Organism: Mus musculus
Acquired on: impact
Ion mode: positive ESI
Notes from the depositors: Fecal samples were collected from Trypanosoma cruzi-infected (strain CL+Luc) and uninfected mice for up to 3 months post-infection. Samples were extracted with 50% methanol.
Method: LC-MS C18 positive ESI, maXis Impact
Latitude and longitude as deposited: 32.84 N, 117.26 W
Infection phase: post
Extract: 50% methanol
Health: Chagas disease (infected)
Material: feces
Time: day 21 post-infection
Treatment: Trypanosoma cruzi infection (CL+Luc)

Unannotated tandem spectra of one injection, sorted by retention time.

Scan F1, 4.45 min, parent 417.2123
large [above 25% of base peak]: 273.172 / 345.193 / 417.212 | medium [5-25%]: 249.105 / 274.175 / 307.146 / 346.195 / 347.179 | small [below 5%]: 209.074

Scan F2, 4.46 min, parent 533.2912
large [above 25% of base peak]: 126.028 / 408.278 / 533.292 | medium [5-25%]: 85.035 / 144.107 / 149.102 / 162.118 / 211.152 / 229.163 / 247.174 / 372.186 / 407.291 / 409.281 | small [below 5%]: 148.009

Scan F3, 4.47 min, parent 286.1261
large [above 25% of base peak]: 85.035 / 162.117 / 163.974 / 181.984 / 199.995 / 218.003 | medium [5-25%]: 95.093 / 103.046 / 105.078 / 129.080 / 144.108 / 147.122 / 222.988 / 240.996

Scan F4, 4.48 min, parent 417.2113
large [above 25% of base peak]: 273.169 / 345.191 / 417.213 | medium [5-25%]: 151.079 / 249.107 / 307.148 / 346.197 / 347.177 / 401.216 | small [below 5%]: 109.108 / 145.106 / 159.123 / 209.075 / 415.273

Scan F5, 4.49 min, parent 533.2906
large [above 25% of base peak]: 126.028 / 408.277 / 533.291 | medium [5-25%]: 85.036 / 144.107 / 145.107 / 162.118 / 211.152 / 229.163 / 247.173 / 349.204 / 372.186 / 407.292 / 409.281

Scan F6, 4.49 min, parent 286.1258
large [above 25% of base peak]: 85.036 / 162.117 / 163.975 / 181.984 / 199.995 | medium [5-25%]: 95.093 / 103.045 / 144.109 / 145.108 / 159.122 / 163.121 / 218.007 / 222.987 / 240.997

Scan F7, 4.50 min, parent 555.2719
large [above 25% of base peak]: 148.009 / 286.181 / 371.185 / 496.198 / 555.273 | medium [5-25%]: 144.108 / 287.185 / 370.201 / 372.189 / 394.168 / 395.173 / 412.178 / 426.194 / 497.203

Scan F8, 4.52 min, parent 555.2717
large [above 25% of base peak]: 148.009 / 286.181 / 371.184 / 496.200 / 555.272 | medium [5-25%]: 144.107 / 287.181 / 370.202 / 394.168 / 426.194 / 497.201 / 531.232 / 552.231 / 553.239

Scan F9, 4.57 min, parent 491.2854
large [above 25% of base peak]: 419.264 / 491.285 | medium [5-25%]: 420.267

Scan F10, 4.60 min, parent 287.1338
large [above 25% of base peak]: 85.035 / 162.117 / 163.974 / 181.984 / 199.995 / 218.005 | medium [5-25%]: 103.045 / 144.108 / 254.005 | small [below 5%]: 100.118 / 147.122 / 163.121 / 183.980 / 278.041

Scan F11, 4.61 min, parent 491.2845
large [above 25% of base peak]: 419.264 / 491.285 | medium [5-25%]: 420.269 | small [below 5%]: 367.133

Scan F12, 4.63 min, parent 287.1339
large [above 25% of base peak]: 85.035 / 162.118 / 163.975 / 181.985 / 199.995 / 218.005 | medium [5-25%]: 95.093 / 102.098 / 103.046 / 107.091 / 119.090 / 144.107 / 229.078 / 254.005

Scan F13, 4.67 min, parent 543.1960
large [above 25% of base peak]: 401.197 / 402.200 | medium [5-25%]: 317.177 / 413.231 / 427.220 / 431.240 / 445.228 / 446.234 / 460.273 / 460.310 / 463.240 / 525.184 / 541.299 / 543.195

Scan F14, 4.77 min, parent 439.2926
large [above 25% of base peak]: 131.076 | medium [5-25%]: 85.036 / 103.082 / 107.093 / 109.108 / 117.097 / 123.050 / 132.080 / 137.064 / 277.183 / 379.217 / 419.249 / 437.257 / 439.287

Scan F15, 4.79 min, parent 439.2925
large [above 25% of base peak]: 85.036 / 123.050 / 131.076 / 277.184 | medium [5-25%]: 103.082 / 132.079 / 137.066 / 144.108 / 163.080 / 225.169 / 249.189 / 278.187 / 379.216 / 439.290

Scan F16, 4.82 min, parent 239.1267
large [above 25% of base peak]: 133.023 / 134.065 / 151.034 / 154.081 / 174.096 / 191.064 / 203.116 / 209.074 | medium [5-25%]: 105.045 / 112.998 / 115.013 / 125.059 / 145.077 / 153.070

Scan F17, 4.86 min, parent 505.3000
large [above 25% of base peak]: 433.279 / 505.300 | medium [5-25%]: 434.283 | small [below 5%]: 355.267

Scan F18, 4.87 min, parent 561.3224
large [above 25% of base peak]: 436.309 / 561.322 | medium [5-25%]: 85.036 / 126.028 / 144.108 / 275.205 / 435.325 / 437.312 | small [below 5%]: 133.107 / 145.108 / 159.122 / 162.118 / 257.194 / 377.234

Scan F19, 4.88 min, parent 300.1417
large [above 25% of base peak]: 85.036 / 162.119 / 163.974 / 181.985 / 199.994 / 218.006 | medium [5-25%]: 95.092 / 107.093 / 144.108 / 147.122 / 201.994 / 217.101 / 240.997 / 292.055

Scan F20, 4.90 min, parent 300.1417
large [above 25% of base peak]: 85.036 / 162.118 / 163.974 / 181.985 / 199.995 | medium [5-25%]: 81.077 / 95.093 / 107.091 / 121.109 / 144.104 / 145.108 / 180.111 / 218.006 / 223.123

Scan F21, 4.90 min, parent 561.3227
large [above 25% of base peak]: 126.028 / 436.310 / 561.324 | medium [5-25%]: 85.036 / 144.108 / 177.133 / 257.195 / 275.205 / 435.325 / 437.312 / 559.311 | small [below 5%]: 145.107 / 147.123 / 276.209

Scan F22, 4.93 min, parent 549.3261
large [above 25% of base peak]: 477.306 / 549.327 | medium [5-25%]: 381.319 / 455.315 / 478.310 / 547.362 | small [below 5%]: 355.266 / 382.321 / 399.328 / 430.306 / 473.328 / 491.317

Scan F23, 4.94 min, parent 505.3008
large [above 25% of base peak]: 505.301 | medium [5-25%]: 355.266 / 433.281 / 434.282 / 447.294 | small [below 5%]: 119.092 / 121.107 / 173.134 / 373.278 / 381.319 / 448.301 / 456.175 / 472.336 / 503.297

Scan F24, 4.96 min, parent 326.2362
large [above 25% of base peak]: 86.103 / 93.077 / 107.092 / 131.092 / 132.107 / 133.107 / 135.123 / 149.138 / 151.118 / 159.123 / 177.133 / 324.235 | medium [5-25%]: 105.076 / 117.076

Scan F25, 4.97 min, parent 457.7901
large [above 25% of base peak]: 389.254 | medium [5-25%]: 149.103 / 355.264 / 390.257 / 447.243 | small [below 5%]: 131.077 / 159.122 / 387.237 / 431.267

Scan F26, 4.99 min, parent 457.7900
large [above 25% of base peak]: 389.254 | medium [5-25%]: 149.101 / 159.122 / 355.269 / 390.259 / 429.232 / 431.268 / 447.244 | small [below 5%]: 131.077 / 147.123 / 387.239 / 427.196

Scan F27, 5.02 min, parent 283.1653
large [above 25% of base peak]: 206.119 / 215.124 / 224.129 / 233.135 | medium [5-25%]: 85.036 / 105.076 / 119.092 / 145.108 / 159.123 / 187.112 / 196.117 / 200.119 / 269.109 / 271.124

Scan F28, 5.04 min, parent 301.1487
large [above 25% of base peak]: 85.036 / 162.117 / 163.974 / 181.984 / 199.994 / 218.004 | medium [5-25%]: 144.107 / 243.154 / 254.003 / 292.054 | small [below 5%]: 200.997

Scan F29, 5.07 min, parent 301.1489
large [above 25% of base peak]: 85.036 / 162.118 / 163.974 / 181.985 / 199.994 / 218.005 | medium [5-25%]: 103.045 / 144.107 / 201.990 / 292.054

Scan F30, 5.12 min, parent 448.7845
large [above 25% of base peak]: 355.267 / 429.234 / 447.244 | medium [5-25%]: 145.107 / 147.123 / 159.123 / 161.138 / 337.255 / 356.270 / 373.275 / 411.222 / 430.237 / 445.230 / 446.279
